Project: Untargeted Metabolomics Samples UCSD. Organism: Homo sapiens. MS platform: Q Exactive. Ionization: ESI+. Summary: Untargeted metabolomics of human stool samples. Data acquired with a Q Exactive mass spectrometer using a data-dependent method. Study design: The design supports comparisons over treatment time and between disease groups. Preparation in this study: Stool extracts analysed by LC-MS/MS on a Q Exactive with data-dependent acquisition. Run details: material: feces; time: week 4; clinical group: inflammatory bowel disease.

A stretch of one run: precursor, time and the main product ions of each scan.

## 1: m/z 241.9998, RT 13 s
{"mzs": [84.960, 109.076, 110.071, 172.979, 182.963, 190.989, 191.990, 200.974, 201.974, 202.971, 218.948, 218.984, 219.985, 220.981, 223.989, 236.958, 242.000],
 "intensities": [58, 27, 23, 47, 26, 113, 30, 502, 138, 58, 47, 999, 287, 136, 24, 25, 55]}

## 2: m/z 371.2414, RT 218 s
{"mzs": [55.055, 67.055, 81.070, 83.086, 91.892, 93.070, 95.086, 97.065, 99.081, 105.070, 107.086, 109.065, 109.101, 119.086, 121.065, 121.102, 133.102, 135.081, 143.086, 145.101, 147.117, 149.097, 157.101, 161.133, 173.133, 183.117, 237.163, 239.143, 248.092, 257.155, 299.201, 301.180, 317.175, 317.211, 319.192, 371.241],
 "intensities": [57, 79, 108, 59, 55, 98, 80, 60, 93, 53, 90, 73, 53, 101, 69, 100, 104, 90, 52, 75, 51, 63, 71, 54, 69, 54, 51, 64, 97, 59, 59, 60, 67, 73, 69, 999]}

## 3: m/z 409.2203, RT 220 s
{"mzs": [55.018, 55.055, 67.055, 69.070, 79.055, 81.070, 85.065, 91.891, 91.893, 93.070, 95.086, 96.045, 99.080, 107.086, 109.102, 119.086, 121.102, 126.092, 133.066, 133.102, 143.086, 145.102, 149.097, 161.096, 161.132, 180.102, 199.149, 217.159, 225.110, 273.039, 277.216, 308.246, 311.201, 337.217, 354.251, 409.220],
 "intensities": [80, 123, 102, 91, 80, 178, 165, 198, 83, 118, 128, 95, 153, 105, 109, 121, 136, 76, 96, 85, 85, 114, 77, 79, 152, 116, 77, 94, 104, 92, 96, 102, 184, 94, 185, 999]}

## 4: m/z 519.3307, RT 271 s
{"mzs": [67.055, 69.070, 79.055, 81.070, 83.086, 85.065, 91.891, 93.070, 95.086, 99.081, 105.070, 107.086, 109.102, 121.101, 123.117, 133.102, 135.117, 139.113, 145.102, 147.117, 159.117, 171.117, 173.133, 193.123, 197.133, 211.148, 217.123, 255.210, 261.185, 263.162, 279.157, 310.112, 476.400, 483.199, 501.319, 519.330],
 "intensities": [65, 102, 96, 81, 57, 63, 56, 90, 128, 49, 54, 87, 88, 74, 52, 72, 82, 55, 50, 71, 48, 74, 47, 60, 58, 50, 74, 49, 52, 55, 58, 48, 47, 53, 72, 999]}

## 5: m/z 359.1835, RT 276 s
{"mzs": [69.070, 71.911, 81.070, 86.097, 91.890, 93.027, 93.070, 95.086, 105.070, 107.086, 108.089, 109.102, 110.105, 117.070, 120.045, 121.101, 123.081, 123.117, 131.086, 134.105, 135.117, 136.121, 147.117, 148.864, 175.039, 199.040, 219.142, 236.165, 262.189, 279.233, 298.738, 302.024, 319.020, 359.183],
 "intensities": [31, 16, 48, 41, 31, 17, 38, 50, 20, 51, 27, 27, 21, 19, 17, 52, 32, 29, 20, 25, 38, 27, 33, 17, 31, 17, 18, 20, 45, 22, 18, 20, 20, 999]}

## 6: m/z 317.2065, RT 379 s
{"mzs": [61.012, 62.982, 66.942, 69.070, 70.035, 90.977, 97.065, 109.101, 162.111, 200.991, 237.774, 245.742, 317.207],
 "intensities": [46, 59, 40, 60, 44, 125, 98, 54, 44, 49, 54, 58, 999]}

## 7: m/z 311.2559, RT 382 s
{"mzs": [81.070, 86.994, 90.977, 95.086, 96.922, 105.070, 107.967, 123.041, 184.889, 242.246, 257.843, 288.753, 311.256],
 "intensities": [61, 59, 191, 97, 60, 63, 141, 58, 129, 61, 64, 83, 999]}

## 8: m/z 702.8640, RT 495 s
{"mzs": [90.977, 158.964, 226.952, 227.955, 294.940, 362.926, 430.916],
 "intensities": [532, 605, 999, 36, 27, 122, 22]}

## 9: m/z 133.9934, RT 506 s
{"mzs": [51.941, 62.024, 64.928, 71.029, 80.035, 80.996, 83.038, 83.930, 84.938, 84.960, 85.946, 87.100, 89.002, 90.001, 91.001, 92.950, 94.045, 98.007, 99.006, 100.006, 101.012, 101.941, 102.010, 102.948, 103.956, 105.954, 113.017, 117.960, 118.943, 118.960, 119.951, 119.957, 120.959, 121.957, 121.967, 123.965],
 "intensities": [258, 118, 340, 999, 75, 60, 94, 206, 102, 110, 114, 127, 358, 871, 254, 97, 39, 84, 227, 73, 63, 70, 50, 123, 73, 59, 38, 107, 55, 59, 144, 202, 50, 62, 44, 285]}

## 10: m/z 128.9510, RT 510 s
{"mzs": [77.001, 77.999, 86.007, 87.004, 96.009, 111.968, 112.967, 113.964],
 "intensities": [32, 429, 73, 999, 25, 51, 20, 692]}

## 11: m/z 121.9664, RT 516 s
{"mzs": [56.965, 61.008, 62.929, 70.013, 79.018, 88.023, 100.025, 103.956, 121.966],
 "intensities": [235, 39, 92, 429, 999, 250, 29, 40, 142]}

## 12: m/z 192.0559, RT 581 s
{"mzs": [59.050, 100.025, 105.954, 107.960, 110.009, 123.965, 128.020, 129.021, 133.065, 134.998, 135.988, 142.979, 149.014, 151.030, 153.028, 167.025, 169.040, 170.044, 170.974, 171.039, 179.036, 192.057],
 "intensities": [57, 105, 76, 179, 102, 148, 594, 65, 60, 58, 46, 50, 150, 999, 178, 69, 539, 57, 119, 78, 67, 62]}
